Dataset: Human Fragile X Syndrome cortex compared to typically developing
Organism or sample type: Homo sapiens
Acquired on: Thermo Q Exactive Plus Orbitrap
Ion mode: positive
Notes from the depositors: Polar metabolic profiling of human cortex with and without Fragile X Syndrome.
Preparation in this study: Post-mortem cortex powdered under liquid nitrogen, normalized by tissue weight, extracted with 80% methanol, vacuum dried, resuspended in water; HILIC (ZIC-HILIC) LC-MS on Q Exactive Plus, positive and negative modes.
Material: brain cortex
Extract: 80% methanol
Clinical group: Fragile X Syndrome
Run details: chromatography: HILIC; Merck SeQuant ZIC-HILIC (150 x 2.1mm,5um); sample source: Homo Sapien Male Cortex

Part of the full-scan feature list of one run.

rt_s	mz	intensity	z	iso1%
327	227.102	4.4e4	-	-
329	377.118	1.2e5	-	-
329	74.072	1.1e5	-	-
329	216.158	9.8e4	-	-
329	99.092	8.6e4	-	-
329	136.076	8.4e4	-	-
329	101.108	7.6e4	-	-
329	143.118	7.6e4	-	-
329	124.112	5.6e4	-	-
329	160.097	4.7e4	-	-
330	193.155	1.6e5	-	-
330	121.072	6.0e4	-	-
330	328.096	5.2e4	-	-
330	124.036	5.1e4	-	-
332	242.083	1.1e5	-	-
332	145.050	1.0e5	-	-
332	163.079	8.1e4	-	-
332	286.238	8.1e4	-	-
332	281.085	7.2e4	-	-
332	254.111	5.7e4	-	-
332	136.112	5.7e4	-	-
333	76.076	3.4e5	-	-
333	85.029	1.6e5	-	-
333	243.185	1.3e5	-	-
333	143.154	1.0e5	-	-
333	303.191	7.3e4	-	-
334	137.107	2.4e5	-	-
334	183.186	1.7e5	-	-
334	131.090	1.2e5	-	-
334	165.139	7.6e4	-	-
334	187.107	7.2e4	-	-
334	148.097	7.0e4	-	-
336	110.072	4.9e5	-	-
336	84.081	3.4e5	-	-
336	257.053	1.8e5	-	-
336	227.114	1.4e5	-	-
336	180.077	1.2e5	-	-
336	176.066	1.0e5	-	-
336	220.069	6.4e4	-	-
336	73.085	5.6e4	-	-
336	190.082	4.2e4	-	-
337	156.077	1.7e5	-	-
337	286.097	8.5e4	-	-
337	442.094	7.9e4	-	-
337	86.006	6.3e4	-	-
337	169.134	6.2e4	-	-
337	271.143	5.6e4	-	-
337	180.067	5.0e4	-	-
339	86.094	1.9e5	-	-
339	173.092	1.6e5	-	-
339	118.109	1.1e5	-	-
339	443.082	9.8e4	-	-
339	279.101	9.8e4	-	-
339	193.134	9.0e4	-	-
339	581.132	6.3e4	-	-
340	509.160	2.4e5	-	-
340	159.100	9.7e4	-	-
340	210.087	9.6e4	-	-
340	200.049	9.2e4	-	-
340	172.170	8.7e4	-	-
340	86.105	8.6e4	-	-
340	279.134	8.5e4	-	-
340	140.011	6.4e4	-	-
340	199.084	6.1e4	-	-
342	84.081	3.8e5	-	-
342	118.077	2.5e5	-	-
342	186.087	1.6e5	-	-
342	239.149	1.3e5	-	-
342	161.096	1.1e5	-	-
342	319.140	7.6e4	-	-
342	382.147	7.0e4	-	-
343	118.092	6.4e5	-	-
343	118.100	6.3e5	-	-
343	118.079	4.7e5	-	-
343	118.096	3.3e5	-	-
343	309.042	3.3e5	-	-
343	202.071	2.9e5	-	-
343	565.186	1.7e5	-	-
343	166.097	9.3e4	-	-
343	106.087	9.2e4	-	-
343	183.149	8.9e4	-	-
343	232.129	8.6e4	-	-
343	310.059	7.3e4	-	-
343	345.177	6.7e4	-	-
344	575.124	5.0e5	1	28
344	118.065	2.6e5	-	-
344	119.092	2.4e5	-	-
344	174.014	1.6e5	-	-
344	119.093	1.5e5	-	-
344	274.092	1.2e5	-	-
344	118.105	1.1e5	-	-
344	171.076	1.1e5	-	-
344	185.064	9.5e4	-	-
344	110.060	7.3e4	-	-
344	113.060	6.0e4	-	-
346	308.047	4.5e5	-	-
346	537.169	3.3e5	-	-
346	443.151	9.5e4	-	-
346	219.080	9.3e4	-	-
346	219.092	8.8e4	-	-
346	118.111	8.0e4	-	-
346	118.123	7.7e4	-	-
346	184.064	7.1e4	-	-
346	111.056	6.7e4	-	-
346	325.038	6.1e4	-	-
347	191.150	1.3e5	-	-
347	176.139	1.1e5	-	-
347	105.037	1.0e5	-	-
347	240.142	8.4e4	-	-
347	349.697	7.7e4	-	-
349	257.147	5.3e5	1	14
349	239.106	3.4e5	-	-
349	150.053	3.2e5	-	-
349	140.068	2.8e5	-	-
349	328.136	2.4e5	-	-
349	167.154	2.4e5	-	-
349	127.073	1.7e5	-	-
349	248.096	1.0e5	-	-
349	313.052	1.0e5	-	-
349	314.146	9.1e4	-	-
349	85.048	8.5e4	-	-
349	270.085	8.0e4	-	-
350	87.027	6.0e5	-	-
350	473.178	5.6e5	-	-
350	279.093	3.0e5	-	-
350	502.158	2.4e5	-	-
350	273.121	1.3e5	-	-
350	212.090	1.1e5	-	-
350	385.255	1.0e5	-	-
350	231.097	7.8e4	-	-
352	118.073	4.4e5	-	-
352	118.095	4.2e5	-	-
352	118.097	1.9e5	-	-
352	177.135	1.8e5	-	-
352	85.011	1.2e5	-	-
352	280.162	1.2e5	-	-
352	171.138	9.1e4	-	-
352	193.122	6.3e4	-	-
353	156.042	3.4e5	-	-
353	151.058	3.3e5	-	-
353	288.191	1.5e5	-	-
353	105.001	1.1e5	-	-
353	211.200	9.9e4	-	-
353	213.094	9.6e4	-	-
353	105.070	4.8e4	-	-
354	144.081	5.6e5	-	-
354	188.128	3.6e5	-	-
354	134.031	1.8e5	-	-
354	474.181	1.4e5	-	-
354	327.166	1.4e5	-	-
354	130.065	1.1e5	-	-
354	292.066	9.6e4	-	-
354	82.066	8.8e4	-	-
354	150.077	8.7e4	-	-
354	143.073	8.1e4	-	-
356	118.066	5.7e5	-	-
356	170.060	2.5e5	-	-
356	205.086	1.2e5	-	-
356	131.163	9.8e4	-	-
356	189.067	7.7e4	-	-
356	213.054	6.0e4	-	-
356	72.045	5.6e4	-	-
357	126.066	2.6e5	-	-
357	120.093	1.5e5	-	-
357	211.108	1.4e5	-	-
357	215.049	7.5e4	-	-
357	155.054	6.6e4	-	-
357	164.092	5.5e4	-	-
359	159.092	5.2e5	-	-
359	273.090	4.1e5	-	-
359	132.081	3.6e5	-	-
359	249.061	2.9e5	-	-
359	286.958	8.9e4	-	-
359	110.060	8.1e4	-	-
359	86.006	7.4e4	-	-
359	108.081	7.3e4	-	-
359	112.087	6.5e4	-	-
359	332.096	6.4e4	-	-
359	367.197	6.0e4	-	-
359	172.146	6.0e4	-	-
359	233.059	5.9e4	-	-
360	194.022	1.7e5	-	-
360	117.103	1.1e5	-	-
360	345.177	1.0e5	-	-
360	144.138	9.9e4	-	-
360	178.086	8.9e4	-	-
360	142.065	8.5e4	-	-
360	114.128	8.3e4	-	-
360	271.143	7.0e4	-	-
360	115.064	6.9e4	-	-
360	428.175	6.0e4	-	-
360	371.192	5.1e4	-	-
360	285.083	4.9e4	-	-
362	243.053	2.8e5	-	-
362	130.032	2.7e5	-	-
362	137.107	2.5e5	-	-
362	258.109	2.2e5	-	-
362	87.092	1.9e5	-	-
362	251.070	1.9e5	-	-
362	172.060	1.7e5	-	-
